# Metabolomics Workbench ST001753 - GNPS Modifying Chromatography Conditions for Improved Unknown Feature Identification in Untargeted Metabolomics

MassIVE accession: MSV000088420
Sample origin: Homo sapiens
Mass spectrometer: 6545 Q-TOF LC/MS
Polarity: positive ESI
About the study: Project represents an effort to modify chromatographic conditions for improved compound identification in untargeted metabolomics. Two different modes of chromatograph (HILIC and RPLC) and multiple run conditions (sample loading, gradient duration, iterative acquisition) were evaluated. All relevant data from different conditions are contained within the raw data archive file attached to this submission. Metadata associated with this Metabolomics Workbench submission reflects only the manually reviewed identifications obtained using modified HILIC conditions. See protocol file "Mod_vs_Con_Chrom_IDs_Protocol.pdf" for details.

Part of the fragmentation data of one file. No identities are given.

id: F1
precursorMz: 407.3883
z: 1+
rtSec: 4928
mz_values: [43.070, 55.072, 57.087, 67.073, 69.088, 71.066, 71.105, 79.072, 81.088, 83.068, 83.105, 85.120, 95.105, 97.121, 109.121, 111.138, 121.121, 123.135, 133.123, 135.137, 137.117, 139.134, 141.146, 147.138, 149.155, 151.134, 153.150, 161.154, 167.163, 205.216, 207.231, 209.211, 217.216, 305.304, 371.391, 389.361]
intensity_values: [17, 19, 54, 19, 81, 8, 31, 8, 32, 9, 100, 17, 41, 85, 31, 45, 18, 6, 14, 8, 11, 7, 6, 11, 11, 13, 7, 16, 7, 6, 7, 7, 7, 7, 6, 7]

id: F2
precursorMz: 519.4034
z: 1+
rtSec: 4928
mz_values: [55.071, 57.087, 67.073, 71.103, 81.089, 83.104, 85.120, 87.062, 95.105, 97.121, 99.100, 104.127, 117.091, 121.121, 125.117, 157.121, 163.169, 171.123, 184.095, 223.191, 237.168, 277.234, 279.253, 313.310, 331.319, 347.310, 367.318, 369.300, 385.327, 389.358, 405.391, 465.390, 466.397, 483.398, 501.410, 502.412]
intensity_values: [11, 12, 19, 24, 16, 14, 11, 10, 31, 24, 18, 13, 9, 10, 18, 13, 15, 31, 23, 10, 10, 9, 16, 18, 28, 12, 18, 17, 47, 11, 10, 40, 9, 54, 100, 20]

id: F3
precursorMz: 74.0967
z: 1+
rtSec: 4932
mz_values: [42.035, 44.050, 45.058, 46.066, 74.097]
intensity_values: [8, 54, 6, 100, 35]

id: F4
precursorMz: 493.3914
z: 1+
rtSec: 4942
mz_values: [45.034, 57.071, 69.069, 71.085, 81.069, 83.085, 89.968, 95.085, 97.102, 105.072, 109.100, 113.058, 135.117, 137.097, 137.130, 165.125, 177.163, 193.158, 209.151, 223.130, 239.162, 251.169, 277.214, 296.225, 299.235, 319.262, 324.204, 347.287, 391.353, 439.355, 440.359, 443.374, 457.368, 458.368, 475.376, 476.365]
intensity_values: [64, 44, 44, 32, 44, 58, 49, 90, 59, 63, 58, 34, 53, 34, 37, 32, 51, 41, 46, 34, 74, 34, 52, 34, 58, 55, 47, 34, 40, 76, 66, 40, 100, 47, 73, 34]

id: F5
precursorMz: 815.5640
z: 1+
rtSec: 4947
mz_values: [184.072, 185.075, 646.406, 647.407, 779.539, 780.540, 797.549, 798.558, 815.560]
intensity_values: [100, 21, 9, 23, 86, 11, 63, 6, 22]

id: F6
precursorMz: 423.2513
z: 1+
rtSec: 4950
mz_values: [123.114, 127.007, 153.020, 155.035, 156.978, 158.995, 167.035, 169.051, 170.994, 173.010, 181.051, 185.009, 187.025, 195.065, 199.025, 213.042, 237.113, 241.073, 243.088, 269.105, 271.117, 339.182, 341.196, 405.372]
intensity_values: [5, 4, 4, 9, 10, 33, 4, 4, 24, 26, 4, 15, 11, 10, 11, 5, 6, 4, 9, 5, 4, 5, 100, 4]

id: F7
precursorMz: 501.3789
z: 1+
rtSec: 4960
mz_values: [57.070, 67.054, 69.070, 71.084, 83.086, 93.069, 97.122, 103.129, 109.101, 110.033, 111.041, 126.098, 145.098, 148.013, 149.023, 163.145, 173.128, 181.118, 182.090, 184.069, 201.163, 203.053, 205.093, 225.124, 225.163, 225.187, 237.108, 265.176, 385.265, 405.183, 414.304, 457.363, 465.372, 483.340, 483.380, 501.383]
intensity_values: [7, 5, 5, 5, 8, 5, 5, 6, 5, 12, 6, 5, 5, 100, 7, 5, 4, 6, 5, 4, 6, 6, 5, 6, 7, 6, 8, 5, 6, 5, 4, 4, 13, 5, 10, 92]

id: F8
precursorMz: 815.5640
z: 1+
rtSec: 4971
mz_values: [184.072, 185.078, 719.193, 779.537, 780.548, 797.551, 798.553, 809.343, 815.559]
intensity_values: [100, 8, 4, 30, 6, 39, 11, 5, 54]

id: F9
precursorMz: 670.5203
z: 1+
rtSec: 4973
mz_values: [165.091, 167.085, 168.089, 242.153]
intensity_values: [21, 100, 5, 63]

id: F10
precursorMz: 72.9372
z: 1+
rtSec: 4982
mz_values: [42.034, 43.002, 44.050, 45.053, 55.055, 55.934, 57.058, 72.937]
intensity_values: [9, 5, 36, 9, 15, 52, 3, 100]

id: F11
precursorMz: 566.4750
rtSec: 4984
mz_values: [46.066, 104.107, 184.074, 531.438, 548.409]
intensity_values: [100, 20, 18, 6, 5]

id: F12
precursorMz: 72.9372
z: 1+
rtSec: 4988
mz_values: [42.035, 43.041, 44.050, 55.054, 55.935, 57.058, 72.938]
intensity_values: [10, 6, 82, 17, 77, 15, 100]

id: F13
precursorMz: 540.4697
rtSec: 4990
mz_values: [46.066, 60.081, 85.029, 481.425, 505.421]
intensity_values: [7, 29, 100, 22, 5]

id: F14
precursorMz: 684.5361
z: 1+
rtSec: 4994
mz_values: [44.050, 148.111, 165.090, 256.169, 257.172, 684.533]
intensity_values: [43, 7, 65, 100, 6, 47]

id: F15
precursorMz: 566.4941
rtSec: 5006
mz_values: [46.066, 85.028]
intensity_values: [100, 15]

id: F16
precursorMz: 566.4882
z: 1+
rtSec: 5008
mz_values: [46.066, 85.027, 531.436]
intensity_values: [100, 6, 4]

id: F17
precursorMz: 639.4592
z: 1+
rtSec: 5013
mz_values: [46.066, 123.081, 139.111, 247.086, 263.233, 279.234, 327.208, 359.219, 359.253, 361.230, 621.447, 639.455]
intensity_values: [21, 1, 1, 2, 1, 1, 1, 3, 1, 3, 1, 100]

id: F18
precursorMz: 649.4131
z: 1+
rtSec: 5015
mz_values: [74.097, 83.058, 88.110, 91.053, 96.088, 117.148, 165.047, 184.074, 228.042, 229.041, 291.229, 307.223, 334.156, 335.161, 336.170, 338.187, 339.209, 347.169, 349.167, 351.152, 367.149, 369.166, 371.180, 389.158, 397.175, 445.272, 447.289, 457.276, 489.261, 585.213, 599.472, 617.219, 617.466, 631.397, 631.484, 649.411]
intensity_values: [5, 2, 3, 2, 3, 4, 4, 3, 2, 2, 2, 3, 4, 6, 3, 2, 4, 2, 2, 3, 9, 7, 8, 2, 2, 3, 4, 2, 7, 3, 2, 3, 7, 12, 4, 100]

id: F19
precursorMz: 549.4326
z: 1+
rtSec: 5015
mz_values: [165.090, 428.363, 429.367, 531.438]
intensity_values: [100, 39, 6, 7]

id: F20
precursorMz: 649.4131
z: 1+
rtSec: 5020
mz_values: [74.096, 109.980, 127.069, 184.071, 222.030, 228.038, 229.054, 239.054, 321.236, 332.140, 332.159, 333.146, 334.156, 335.162, 337.194, 349.167, 351.163, 351.248, 353.175, 366.147, 367.151, 370.190, 371.185, 372.186, 421.362, 422.374, 428.266, 446.277, 459.292, 489.262, 589.274, 612.374, 614.517, 617.469, 631.405, 649.411]
intensity_values: [8, 3, 3, 18, 3, 5, 3, 4, 3, 3, 3, 10, 3, 4, 4, 3, 4, 3, 6, 3, 3, 3, 44, 4, 3, 2, 5, 3, 3, 5, 4, 3, 3, 8, 6, 100]

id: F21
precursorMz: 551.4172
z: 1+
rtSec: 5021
mz_values: [83.085, 95.086, 104.107, 163.147, 165.090, 166.094, 205.121, 430.367, 497.428, 515.443, 533.449]
intensity_values: [6, 5, 6, 4, 100, 52, 8, 5, 5, 6, 7]

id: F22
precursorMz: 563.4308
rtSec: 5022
mz_values: [86.096, 104.107, 184.072, 563.427]
intensity_values: [4, 100, 9, 26]

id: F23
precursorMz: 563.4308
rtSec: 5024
mz_values: [104.107, 184.072, 563.426]
intensity_values: [100, 6, 19]

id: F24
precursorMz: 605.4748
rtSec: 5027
mz_values: [79.053, 86.097, 93.071, 96.088, 104.104, 113.095, 125.060, 136.118, 165.090, 175.118, 184.072, 193.120, 203.143, 210.116, 277.212, 291.199, 292.192, 307.194, 325.231, 333.275, 339.248, 351.210, 375.156, 417.363, 454.877, 473.351, 505.416, 526.464, 546.447, 551.443, 559.462, 569.320, 569.445, 587.474, 605.474]
intensity_values: [2, 2, 1, 2, 3, 2, 1, 1, 3, 2, 5, 2, 2, 1, 3, 3, 1, 1, 6, 1, 25, 1, 1, 1, 1, 2, 2, 1, 2, 2, 2, 1, 2, 4, 100]

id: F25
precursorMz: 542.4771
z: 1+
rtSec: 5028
mz_values: [46.066, 181.158, 199.167, 247.167, 261.143, 265.177, 319.223]
intensity_values: [100, 5, 9, 6, 7, 5, 11]

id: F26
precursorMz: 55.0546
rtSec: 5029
mz_values: [53.939, 54.938, 55.055, 55.083, 55.102]
intensity_values: [100, 28, 70, 4, 3]

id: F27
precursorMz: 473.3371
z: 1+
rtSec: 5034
mz_values: [57.071, 305.127, 361.190, 362.193, 417.254, 418.252]
intensity_values: [7, 17, 100, 7, 42, 4]

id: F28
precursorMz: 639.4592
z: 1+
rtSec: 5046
mz_values: [46.066, 95.088, 141.089, 219.173, 273.211, 283.260, 359.215, 359.259, 360.219, 361.230, 362.233, 396.059, 461.276, 639.456]
intensity_values: [40, 2, 2, 2, 2, 2, 6, 2, 3, 12, 3, 2, 2, 100]

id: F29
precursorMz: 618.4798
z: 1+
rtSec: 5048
mz_values: [337.234, 338.237, 339.249, 340.252, 618.478]
intensity_values: [3, 4, 12, 10, 100]

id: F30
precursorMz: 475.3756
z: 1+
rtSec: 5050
mz_values: [83.085, 93.068, 109.098, 183.112, 189.125, 233.153, 235.051, 261.147, 291.112, 331.168, 347.175, 355.815, 361.278, 362.197, 403.239, 431.348, 431.381, 443.344, 457.370, 459.302, 475.374]
intensity_values: [3, 2, 3, 3, 2, 2, 2, 2, 2, 2, 34, 2, 2, 2, 13, 2, 1, 2, 6, 11, 100]

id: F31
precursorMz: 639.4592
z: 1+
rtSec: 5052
mz_values: [46.066, 59.050, 83.086, 121.102, 133.084, 149.133, 165.091, 279.230, 333.198, 359.215, 361.231, 362.233, 373.181, 429.375, 621.474, 639.455]
intensity_values: [34, 3, 3, 2, 3, 3, 10, 2, 3, 12, 53, 5, 2, 3, 3, 100]

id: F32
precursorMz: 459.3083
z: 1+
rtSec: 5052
mz_values: [57.071, 235.051, 291.113, 347.176, 348.180, 403.238]
intensity_values: [9, 6, 24, 100, 7, 9]

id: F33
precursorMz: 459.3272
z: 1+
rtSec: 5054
mz_values: [57.070, 159.115, 235.047, 291.112, 292.121, 347.176, 348.180, 403.236, 441.366]
intensity_values: [4, 5, 5, 23, 5, 100, 13, 13, 7]

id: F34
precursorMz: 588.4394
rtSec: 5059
mz_values: [60.081, 86.096, 100.110, 104.106, 122.102, 124.999, 135.116, 147.115, 150.141, 181.024, 184.071, 185.135, 240.100, 265.251, 285.214, 290.180, 291.188, 293.317, 309.201, 313.242, 317.208, 335.210, 365.134, 447.301, 457.284, 468.229, 483.332, 487.339, 512.049, 517.399, 520.334, 525.395, 553.492, 570.446, 571.428, 588.436]
intensity_values: [2, 2, 1, 18, 1, 2, 1, 1, 1, 2, 2, 1, 6, 1, 1, 1, 3, 1, 2, 1, 1, 2, 1, 1, 1, 1, 1, 1, 1, 1, 1, 1, 1, 2, 1, 100]

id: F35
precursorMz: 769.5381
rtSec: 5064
mz_values: [69.070, 76.022, 81.069, 86.094, 86.989, 95.085, 107.084, 109.103, 111.114, 121.101, 135.114, 149.131, 164.150, 174.022, 175.145, 184.072, 189.158, 191.046, 191.178, 203.179, 208.009, 217.194, 225.035, 273.254, 293.093, 307.145, 361.152, 464.251, 497.282, 734.559, 752.517, 769.532]
intensity_values: [9, 11, 28, 4, 8, 7, 7, 6, 5, 7, 7, 19, 7, 5, 7, 44, 9, 13, 13, 8, 31, 8, 100, 4, 4, 8, 4, 6, 27, 6, 34, 34]

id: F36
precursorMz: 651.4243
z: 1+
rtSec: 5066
mz_values: [100.111, 337.179, 353.177, 369.172, 371.185, 372.187, 633.406, 651.420]
intensity_values: [9, 4, 14, 4, 100, 7, 7, 71]

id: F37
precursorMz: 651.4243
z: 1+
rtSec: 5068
mz_values: [85.101, 184.939, 335.161, 353.173, 370.172, 371.184, 372.190, 651.415]
intensity_values: [4, 4, 6, 12, 5, 100, 9, 89]

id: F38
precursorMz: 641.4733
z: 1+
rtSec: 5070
mz_values: [46.066, 123.116, 325.208, 361.231, 362.233, 623.387, 641.471]
intensity_values: [47, 2, 2, 32, 4, 2, 100]

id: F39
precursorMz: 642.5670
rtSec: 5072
mz_values: [46.066, 281.246, 361.228, 362.233]
intensity_values: [100, 5, 11, 9]

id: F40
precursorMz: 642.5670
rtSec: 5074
mz_values: [46.066, 361.231, 362.233]
intensity_values: [100, 8, 6]
